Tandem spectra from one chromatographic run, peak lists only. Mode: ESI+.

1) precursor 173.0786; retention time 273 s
strong (>30%): 173.077
medium (5-30%): 172.168

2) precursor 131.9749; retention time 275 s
strong (>30%): 121.964
medium (5-30%): 86.092 103.955 113.961 131.972

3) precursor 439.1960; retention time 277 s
strong (>30%): 130.053 266.177 271.246 298.186 361.205 399.126 415.242 437.277 439.198
medium (5-30%): 191.110 240.237 318.272 399.182 430.874

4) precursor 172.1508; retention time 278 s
strong (>30%): 128.106 142.121
medium (5-30%): 100.079 114.093 143.120 155.129 156.132 157.141 165.952 166.154 168.131 170.154
weak (<5%): 116.099 129.111

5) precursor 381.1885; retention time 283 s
strong (>30%): 91.049 178.126 267.129 268.124 339.150 381.189
medium (5-30%): 139.117 161.135 226.859 240.166 255.077 269.145 296.224 343.255

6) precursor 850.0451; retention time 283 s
strong (>30%): 808.001 850.050
medium (5-30%): 675.982 809.004
weak (<5%): 236.959 299.933 319.934 339.944 411.943 431.944 543.965 563.966 655.971 695.979

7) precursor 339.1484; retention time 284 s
strong (>30%): 98.104 101.062 112.119 179.075 180.978 195.217 198.990 216.998 253.150
medium (5-30%): 125.130 184.143 227.116 277.033 337.133

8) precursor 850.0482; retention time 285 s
strong (>30%): 808.000 850.047
medium (5-30%): 543.958 563.965 675.983 809.006
weak (<5%): 227.922 246.916 319.936 359.949 431.949 451.953 655.972 676.988

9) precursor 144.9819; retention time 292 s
strong (>30%): 121.965 144.982
medium (5-30%): 131.959

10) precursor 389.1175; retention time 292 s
strong (>30%): 113.965 167.032 229.941 286.143 366.101 384.108 387.234
medium (5-30%): 95.047 131.974 209.153 211.929 263.125 320.238 367.114

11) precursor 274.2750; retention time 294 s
strong (>30%): 123.081 272.255 274.271
medium (5-30%): 104.071 107.065 172.094 175.114 203.181 256.846 257.216 257.244

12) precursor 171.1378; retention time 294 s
strong (>30%): 171.139
medium (5-30%): 111.080

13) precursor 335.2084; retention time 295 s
strong (>30%): 171.139
medium (5-30%): 111.111 172.140 173.137 177.988 235.066 235.147 242.244 255.994 271.158 280.232 329.110 333.146 333.199

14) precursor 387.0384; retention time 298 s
strong (>30%): 98.985 174.994 251.002 253.002 327.008 329.007
medium (5-30%): 100.993 145.105 177.992 227.004 229.940 243.107 366.092 382.122

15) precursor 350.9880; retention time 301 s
strong (>30%): 272.984 348.992 350.985
medium (5-30%): 130.978 215.022 224.128 263.158 274.972 274.997 291.189 310.159 317.007 348.264 349.214

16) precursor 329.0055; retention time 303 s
strong (>30%): 98.985 174.992 251.001 252.997
medium (5-30%): 148.989 176.992 201.181 252.007 329.004
weak (<5%): 116.994 119.082 184.179 193.002 327.004

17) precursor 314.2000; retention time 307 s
strong (>30%): 217.219 234.242 295.231
medium (5-30%): 149.062 155.176 239.063 255.114 267.234 279.231 290.172 295.167 299.256

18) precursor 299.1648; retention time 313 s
strong (>30%): 297.244 299.169
medium (5-30%): 103.076 111.116 129.066 129.090 135.083 179.054 183.102 257.247 263.196 279.235

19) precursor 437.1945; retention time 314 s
strong (>30%): 437.190
medium (5-30%): 351.148 435.285
weak (<5%): 133.086 136.128 157.167 177.108 239.155 245.214 285.170 336.290 374.178 389.242 418.230

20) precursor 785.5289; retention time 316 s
strong (>30%): 268.264 371.326
medium (5-30%): 269.267 372.329
weak (<5%): 373.332

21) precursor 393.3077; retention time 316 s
strong (>30%): 393.305
medium (5-30%): 143.103 156.981 189.057 199.059 199.166 253.190 268.264 335.303 337.317 368.117 391.153 391.252
weak (<5%): 269.266

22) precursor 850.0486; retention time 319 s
strong (>30%): 808.000 850.047
medium (5-30%): 675.981 809.003
weak (<5%): 227.928 299.164 319.932 411.949 431.947 543.950 563.964 583.981 655.978 695.985

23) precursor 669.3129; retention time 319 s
strong (>30%): 489.339 571.349 669.312
medium (5-30%): 244.228 333.138 345.211 490.339 491.358 543.372 572.347 589.352 590.357 591.346 653.400

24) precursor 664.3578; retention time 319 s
strong (>30%): 187.023 262.241 341.197 385.169 664.352
medium (5-30%): 107.067 159.118 181.121 281.200 345.204 347.159 387.159 403.106 468.359

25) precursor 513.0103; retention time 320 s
strong (>30%): 206.981
medium (5-30%): 282.990 284.987 358.997 360.996 435.004 437.002 439.000 511.014 513.009
weak (<5%): 98.984 109.004 436.009 438.006

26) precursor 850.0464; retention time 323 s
strong (>30%): 807.995 850.038
medium (5-30%): 236.956 299.921 543.959 675.975 808.994
weak (<5%): 247.943 319.927 388.978 533.006 534.984 536.978 810.005

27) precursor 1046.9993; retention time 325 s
strong (>30%): 532.995 534.993 536.989
medium (5-30%): 286.960 304.970 380.981 382.976 456.987 458.986 533.998 535.994 537.991 538.989
weak (<5%): 460.983

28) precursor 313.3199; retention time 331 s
strong (>30%): 268.261 313.319
medium (5-30%): 269.265
weak (<5%): 86.100 97.098 138.099 149.063 169.061 223.061 227.067 255.188 268.138 275.201 277.219

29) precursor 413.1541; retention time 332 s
strong (>30%): 347.098 385.135 390.128 391.149
medium (5-30%): 203.047 225.045 239.112 265.146 348.109 349.117 354.147 367.116 393.270 408.148

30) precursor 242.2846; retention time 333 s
strong (>30%): 242.282
medium (5-30%): 169.125

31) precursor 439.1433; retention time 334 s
strong (>30%): 359.189 360.187
medium (5-30%): 130.122 135.078 179.007 227.129 243.106 289.146 315.161 333.170 350.203 357.179 361.191 400.195

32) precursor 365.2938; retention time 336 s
strong (>30%): 127.084 303.167 325.140 349.293
medium (5-30%): 111.116 133.089 256.862 277.149 283.122 295.146 305.241 326.006 349.257 365.295

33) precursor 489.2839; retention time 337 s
strong (>30%): 349.296
medium (5-30%): 133.083 177.108 195.123 287.264 350.302 410.355 411.203 444.151
weak (<5%): 239.152 365.159 393.324 426.148 449.167

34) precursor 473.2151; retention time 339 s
strong (>30%): 393.320 473.216
medium (5-30%): 89.061 113.965 133.084 195.125 221.139 222.202 229.942 239.146 243.224 324.214 394.319
weak (<5%): 351.132

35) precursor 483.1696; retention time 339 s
strong (>30%): 199.171
medium (5-30%): 200.172 403.215 404.214 481.336 483.167
weak (<5%): 133.083 193.066 201.176 243.206 359.197 402.215

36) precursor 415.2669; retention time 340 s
strong (>30%): 415.266
medium (5-30%): 199.168 200.173 410.175
weak (<5%): 85.031 89.058 133.093 134.084 160.099 186.144 221.133 223.160 243.190 387.166

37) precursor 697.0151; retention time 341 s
strong (>30%): 206.983 217.003 314.979 390.987 695.020 697.016
medium (5-30%): 282.990 296.969 466.996 468.995 543.008 619.009 621.010 623.011

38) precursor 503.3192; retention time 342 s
strong (>30%): 503.317
medium (5-30%): 99.108 149.096 201.157 269.157
weak (<5%): 139.108 224.024 227.137 228.197 247.088 261.256 321.119 344.273 486.183

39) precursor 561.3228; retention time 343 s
strong (>30%): 133.085 481.374 482.379 561.319
medium (5-30%): 177.110 214.117 221.137 239.084 265.101 283.106 287.253 327.202 441.319 481.311

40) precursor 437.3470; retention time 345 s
strong (>30%): 437.343
medium (5-30%): 89.062 97.100 119.087 133.083 155.178 177.110 192.150 199.170 199.207 243.227 277.151 283.175 349.298

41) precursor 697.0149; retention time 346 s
strong (>30%): 217.002 314.978 697.017
medium (5-30%): 206.980 282.988 293.010 296.968 390.987 466.992 619.011 621.010 693.347 694.350 695.017

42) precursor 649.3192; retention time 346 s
strong (>30%): 297.239 569.426 570.427 649.320
medium (5-30%): 89.058 133.086 177.113 221.143 294.201 298.242 377.193 415.251 529.375 571.433

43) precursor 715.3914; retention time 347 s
strong (>30%): 635.433 636.436
medium (5-30%): 637.442
weak (<5%): 286.962 297.239 638.440 640.992

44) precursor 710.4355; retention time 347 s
strong (>30%): 630.474 631.481
medium (5-30%): 133.088 177.113 217.004 243.226 287.252 297.237 569.430 570.428 613.460 632.485 697.027
weak (<5%): 635.427

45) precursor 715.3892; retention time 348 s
strong (>30%): 381.167 635.434 636.438
medium (5-30%): 217.002 258.279 295.009 314.985 359.192 380.974 458.987 485.014 641.011 643.012 697.025

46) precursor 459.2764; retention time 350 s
strong (>30%): 319.284
medium (5-30%): 242.170 320.285 321.296 363.304 377.335 381.202 399.237 413.169
weak (<5%): 195.170 221.136 247.124 311.193 316.236

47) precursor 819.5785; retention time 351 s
strong (>30%): 296.291 399.359
medium (5-30%): 119.083 196.102 245.119 294.069 298.318 403.262 421.228 421.337 483.316 519.341 649.287 819.570

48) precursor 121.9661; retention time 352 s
strong (>30%): 121.967
medium (5-30%): 113.968

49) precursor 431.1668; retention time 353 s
strong (>30%): 211.933 287.169 385.130 403.145 408.149
medium (5-30%): 200.083 210.936 229.943 270.163 328.198 391.104 392.178 426.160 429.249

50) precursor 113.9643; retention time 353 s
strong (>30%): 90.947 113.962

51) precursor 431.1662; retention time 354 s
strong (>30%): 159.081 177.115 211.930 229.942 249.161 269.160 287.160 385.132 403.149 408.144 426.159
medium (5-30%): 305.182 328.189 368.122

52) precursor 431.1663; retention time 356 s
strong (>30%): 113.963 131.974 133.087 207.056 211.932 229.941 285.144 287.167 385.139 386.141 390.139 403.147 408.143 426.155

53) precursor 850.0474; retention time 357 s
strong (>30%): 808.003 850.047
medium (5-30%): 543.968 675.986 809.003
weak (<5%): 227.925 245.939 299.927 359.948 385.296 523.964 563.967 655.994 809.988

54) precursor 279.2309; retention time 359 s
strong (>30%): 95.087 279.228
medium (5-30%): 105.071 109.096 137.129 159.116 180.149 181.123 215.178 227.951 243.206 261.216 261.241 262.221

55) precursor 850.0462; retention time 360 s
strong (>30%): 807.999 850.044
medium (5-30%): 236.957 543.964 563.963 675.975 809.005
weak (<5%): 228.908 248.913 299.931 319.938 471.961 655.976 676.990

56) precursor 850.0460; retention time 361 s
strong (>30%): 808.001 850.045
medium (5-30%): 451.960 543.964 563.973 675.981 809.005
weak (<5%): 227.926 245.935 246.919 299.925 431.948 523.945 676.974

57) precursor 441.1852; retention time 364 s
strong (>30%): 395.154 413.164
medium (5-30%): 163.076 179.052 201.153 209.038 309.149 313.188 314.188 377.150 400.154 403.120 418.171 436.177

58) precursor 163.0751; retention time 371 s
strong (>30%): 105.035 163.077
weak (<5%): 82.955 138.985

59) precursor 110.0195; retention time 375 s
strong (>30%): 99.014 110.022
medium (5-30%): 90.063

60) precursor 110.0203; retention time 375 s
strong (>30%): 98.512
medium (5-30%): 97.514 99.517

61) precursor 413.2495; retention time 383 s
strong (>30%): 132.102 309.271 310.284 413.247
medium (5-30%): 129.070 175.155 233.055 245.138 251.237 282.950 369.164 371.138 375.277 411.088

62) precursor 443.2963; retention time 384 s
strong (>30%): 443.292
medium (5-30%): 97.064 106.048 127.154 181.029 211.929 229.942 299.157 301.178 319.193 399.153 417.158 422.169 435.229

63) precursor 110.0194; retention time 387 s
strong (>30%): 98.512
medium (5-30%): 87.006 110.018

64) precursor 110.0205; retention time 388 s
strong (>30%): 87.506 93.645 97.518 98.510 110.021
medium (5-30%): 98.592

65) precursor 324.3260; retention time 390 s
strong (>30%): 324.323
medium (5-30%): 123.117 174.983 199.180 250.131 251.015 258.235 277.213 279.228 285.285 291.205 307.263
weak (<5%): 265.142 307.233

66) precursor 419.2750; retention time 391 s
strong (>30%): 419.274
medium (5-30%): 298.286 417.381
weak (<5%): 133.088 231.110 283.131 289.196 293.140 294.207 297.281 299.289 300.291 336.158 365.073

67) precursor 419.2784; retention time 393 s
strong (>30%): 419.276
medium (5-30%): 135.104 149.131 169.008 196.056 199.064 255.027 283.170 297.274 298.287 318.700 325.276 328.232 417.364

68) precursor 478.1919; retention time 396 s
strong (>30%): 375.220 437.165 455.176
medium (5-30%): 89.061 109.101 207.083 287.166 331.187 357.211 373.231 376.224 438.166 454.185 456.178

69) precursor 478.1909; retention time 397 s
strong (>30%): 375.217 437.165 455.175
medium (5-30%): 205.018 265.124 331.195 357.206 373.223 376.223 416.221 438.169 453.185 456.179 457.180

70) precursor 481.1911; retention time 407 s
strong (>30%): 401.237 402.236 481.193
medium (5-30%): 158.974 205.015 331.191 375.218 376.236 399.238 403.233
weak (<5%): 160.993 184.070 191.018 479.196

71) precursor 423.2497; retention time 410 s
strong (>30%): 180.988 198.997 237.051 293.122 311.126 367.184 423.245
medium (5-30%): 83.048 123.111 162.978 266.248 341.289 368.193 383.190

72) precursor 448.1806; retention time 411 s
strong (>30%): 345.206
medium (5-30%): 157.089 220.143 220.213 256.239 277.124 309.181 325.176 327.207 346.219 386.232 407.153 425.173 443.182

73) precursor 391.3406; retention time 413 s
strong (>30%): 133.088 195.125 391.338
medium (5-30%): 89.062 141.165 199.051 201.117 225.066 233.045 243.013 311.173 347.186 349.147 349.194

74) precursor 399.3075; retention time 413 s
strong (>30%): 399.307
medium (5-30%): 107.069 296.299 321.330 397.196
weak (<5%): 255.220 310.284 311.155 324.331 326.159 335.304 337.248 395.209 397.320

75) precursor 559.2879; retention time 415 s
strong (>30%): 559.286
weak (<5%): 133.084 177.114 201.116 221.141 223.206 224.141 283.176 311.296 312.292 429.256 439.334 440.342 479.327

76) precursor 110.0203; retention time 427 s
strong (>30%): 87.005 99.014
medium (5-30%): 80.039 82.940 90.951 94.068 98.952

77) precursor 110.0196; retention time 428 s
strong (>30%): 87.003 99.013 110.020
medium (5-30%): 96.013

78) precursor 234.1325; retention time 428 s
strong (>30%): 164.982 188.000
medium (5-30%): 95.087 113.965 134.972 146.978 165.984 186.002 189.007 204.018
weak (<5%): 128.961 137.123 169.983 211.942

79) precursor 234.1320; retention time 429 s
strong (>30%): 188.000
medium (5-30%): 95.084 109.096 151.150 162.991 164.982 189.004
weak (<5%): 81.069 99.118 123.118 125.131 146.976 170.947 186.003

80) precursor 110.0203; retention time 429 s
strong (>30%): 82.937 87.006 99.013 110.023

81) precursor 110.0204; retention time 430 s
strong (>30%): 89.507 98.511
medium (5-30%): 87.005 91.137 99.012 99.515 100.325 107.515
weak (<5%): 76.163

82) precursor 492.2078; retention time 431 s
strong (>30%): 389.236 451.182 469.187
medium (5-30%): 144.078 221.138 369.212 371.219 372.225 374.265 390.237 415.254 452.194 470.198 471.190

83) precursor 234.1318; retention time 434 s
strong (>30%): 188.000
medium (5-30%): 95.084 109.102 113.967 157.990 164.984 179.186 186.006
weak (<5%): 81.069 97.101 116.963 146.976 188.998 189.999

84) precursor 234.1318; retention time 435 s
strong (>30%): 188.000
medium (5-30%): 113.965 157.988 164.984 186.005 189.007
weak (<5%): 83.084 95.083 127.145 137.130 146.963 146.976 162.990 169.985

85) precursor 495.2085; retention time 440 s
strong (>30%): 415.247 495.205
medium (5-30%): 205.019 223.073 283.174 345.218 367.048 371.221 389.247 413.247 417.258 479.397 480.400 492.381

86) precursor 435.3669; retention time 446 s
strong (>30%): 239.148 435.361
medium (5-30%): 88.117 89.058 127.145 133.088 197.226 205.012 283.259 285.273 331.188 373.223 393.183 401.237

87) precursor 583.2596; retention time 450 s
strong (>30%): 503.303 583.258
medium (5-30%): 177.112 205.015 249.035 415.252 459.277 501.301 504.304
weak (<5%): 147.106 311.288 371.221 505.307 581.447

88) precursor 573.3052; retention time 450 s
strong (>30%): 573.304
medium (5-30%): 493.411 494.411
weak (<5%): 89.055 133.083 177.119 283.172 299.294 311.292 453.356 495.418 571.352 571.384 571.420

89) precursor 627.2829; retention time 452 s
strong (>30%): 547.327 548.327 627.284
medium (5-30%): 205.014 249.041 275.058 284.262 459.274 503.300 545.337 549.334 625.296
weak (<5%): 111.114 283.263

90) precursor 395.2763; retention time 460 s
strong (>30%): 395.276
medium (5-30%): 329.176 347.188 348.194 349.189 352.191 365.202 370.205 393.301
weak (<5%): 327.158 328.157 331.183 367.206 371.209

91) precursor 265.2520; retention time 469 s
strong (>30%): 113.095 181.159 183.170 193.074 203.017 247.241
medium (5-30%): 83.083

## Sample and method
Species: Homo sapiens
Acquired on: maXis
Preparation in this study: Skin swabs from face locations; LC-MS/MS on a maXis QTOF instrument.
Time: day 14, 84 hours after use
Treatment: Colgate facial cleanser
Material: facial skin swab
Title: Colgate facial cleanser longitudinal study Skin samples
